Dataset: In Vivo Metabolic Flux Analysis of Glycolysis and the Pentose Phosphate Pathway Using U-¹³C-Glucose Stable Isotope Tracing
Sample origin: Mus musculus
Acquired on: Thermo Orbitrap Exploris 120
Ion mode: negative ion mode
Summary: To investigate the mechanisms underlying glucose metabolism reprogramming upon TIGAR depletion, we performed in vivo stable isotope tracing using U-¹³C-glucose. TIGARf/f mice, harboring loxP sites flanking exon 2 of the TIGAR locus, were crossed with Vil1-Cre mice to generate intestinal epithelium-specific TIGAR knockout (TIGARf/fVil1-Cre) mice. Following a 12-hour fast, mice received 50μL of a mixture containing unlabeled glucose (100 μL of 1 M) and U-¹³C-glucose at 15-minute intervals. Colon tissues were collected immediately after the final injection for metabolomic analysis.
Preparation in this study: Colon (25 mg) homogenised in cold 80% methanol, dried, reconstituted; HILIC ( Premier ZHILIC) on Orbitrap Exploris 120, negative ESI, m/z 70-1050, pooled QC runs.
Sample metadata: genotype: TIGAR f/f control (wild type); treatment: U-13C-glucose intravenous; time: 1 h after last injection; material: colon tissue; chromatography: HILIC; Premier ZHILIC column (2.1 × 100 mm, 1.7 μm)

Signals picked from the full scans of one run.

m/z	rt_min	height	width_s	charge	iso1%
197.1547	4.56	2.2e5	5	-	-
253.2173	4.56	2.1e5	6	-	-
481.0003	4.56	2.0e5	2	-	-
166.0544	4.56	1.9e5	3	-	-
81.0346	4.56	1.7e5	2	-	-
123.0484	4.56	1.7e5	2	-	-
141.0193	4.57	1.6e6	1	1	13
290.0882	4.57	1.3e6	2	1	31
178.0721	4.57	1.3e6	3	1	9
124.0074	4.57	1.3e6	3	-	-
217.0030	4.57	7.9e5	15	-	-
97.0295	4.57	6.8e5	2	-	-
118.0510	4.57	5.8e5	3	-	-
146.0652	4.57	5.4e5	3	-	-
169.0118	4.57	4.9e5	2	-	-
293.0983	4.57	4.9e5	2	-	-
128.0353	4.57	4.6e5	4	-	-
72.9931	4.57	3.6e5	4	-	-
327.0868	4.57	3.4e5	2	-	-
410.9875	4.57	3.3e5	2	-	-
279.2330	4.57	2.3e5	41	-	-
606.9427	4.57	2.1e5	3	-	-
130.0874	4.57	2.1e5	14	-	-
95.0138	4.57	1.8e5	2	-	-
226.1029	4.57	1.8e5	2	-	-
203.0866	4.57	1.4e6	2	-	-
103.0037	4.57	1.2e6	4	-	-
133.0143	4.57	9.6e5	4	1	13
201.0710	4.57	8.9e5	3	1	18
230.1510	4.57	8.9e5	2	-	-
163.0248	4.57	6.4e5	5	-	-
223.0200	4.57	5.6e5	4	-	-
230.5298	4.57	5.4e5	2	-	-
160.0615	4.57	3.5e5	2	-	-
72.0091	4.57	3.4e5	1	-	-
117.9287	4.57	3.2e5	4	-	-
168.9894	4.57	2.8e5	14	-	-
433.2080	4.57	2.6e5	2	-	-
263.0125	4.57	2.6e5	2	-	-
105.0193	4.57	2.5e5	2	-	-
384.0982	4.57	2.5e5	2	-	-
390.1018	4.57	2.5e5	4	-	-
283.0292	4.57	2.1e5	3	-	-
184.0728	4.57	2.1e5	2	-	-
345.0155	4.57	2.0e5	2	-	-
483.9997	4.57	2.0e5	4	-	-
246.9812	4.57	1.9e5	3	-	-
225.0616	4.57	1.9e5	2	-	-
547.1686	4.57	1.9e5	3	-	-
295.9948	4.57	1.8e5	3	-	-
73.0295	4.58	8.9e5	3	-	-
209.1547	4.58	4.2e5	4	-	-
80.9168	4.58	3.2e5	3	-	-
187.1088	4.58	2.4e5	2	-	-
320.9970	4.58	2.3e5	3	-	-
298.0238	4.58	2.2e5	3	-	-
209.0303	4.58	2.1e5	4	-	-
193.0352	4.58	1.9e5	3	-	-
328.9843	4.58	1.8e5	3	-	-
535.5857	4.58	1.7e5	3	-	-
201.0255	4.58	5.5e5	6	-	-
387.0261	4.58	3.2e5	4	-	-
152.9959	4.58	2.8e5	2	-	-
156.9908	4.58	1.8e5	7	-	-
303.2330	4.58	1.7e5	2	-	-
104.0354	4.60	1.1e6	2	-	-
116.9725	4.60	2.3e5	3	-	-
88.0404	4.61	2.4e5	9	-	-
146.9660	4.62	4.7e5	4	-	-
172.9579	4.63	2.4e5	7	-	-
74.0247	4.63	2.0e5	3	-	-
195.9058	4.64	2.5e5	4	1	11
272.8832	4.64	3.0e5	4	-	-
234.9836	4.64	1.8e5	9	-	-
183.9863	4.65	2.1e5	5	-	-
134.8947	4.65	5.4e5	5	-	-
89.0244	4.66	7.7e5	1	-	-
116.9725	4.66	2.3e5	2	-	-
239.0772	4.67	1.5e6	1	-	-
85.0295	4.67	5.2e5	1	-	-
146.9660	4.67	3.8e5	1	-	-
85.0043	4.67	2.9e5	4	-	-
133.0145	4.68	3.4e5	2	-	-
74.0247	4.68	2.4e5	1	-	-
89.0244	4.68	9.5e5	2	-	-
71.0139	4.68	6.6e5	3	-	-
215.0328	4.69	1.3e6	3	1	6
135.0299	4.69	1.1e6	3	-	-
99.0088	4.69	1.0e6	2	-	-
103.0037	4.69	3.6e5	1	1	6
264.1089	4.69	1.8e5	4	1	14
178.0721	4.69	1.8e5	4	-	-
161.0455	4.69	8.3e5	3	-	-
111.0088	4.69	7.0e5	3	1	8
85.0295	4.69	6.8e5	2	-	-
165.0405	4.69	5.5e5	6	-	-
83.0138	4.69	5.0e5	2	1	5
75.0088	4.69	4.4e5	5	-	-
278.9814	4.69	4.2e5	4	1	6
116.9725	4.70	2.4e5	4	-	-
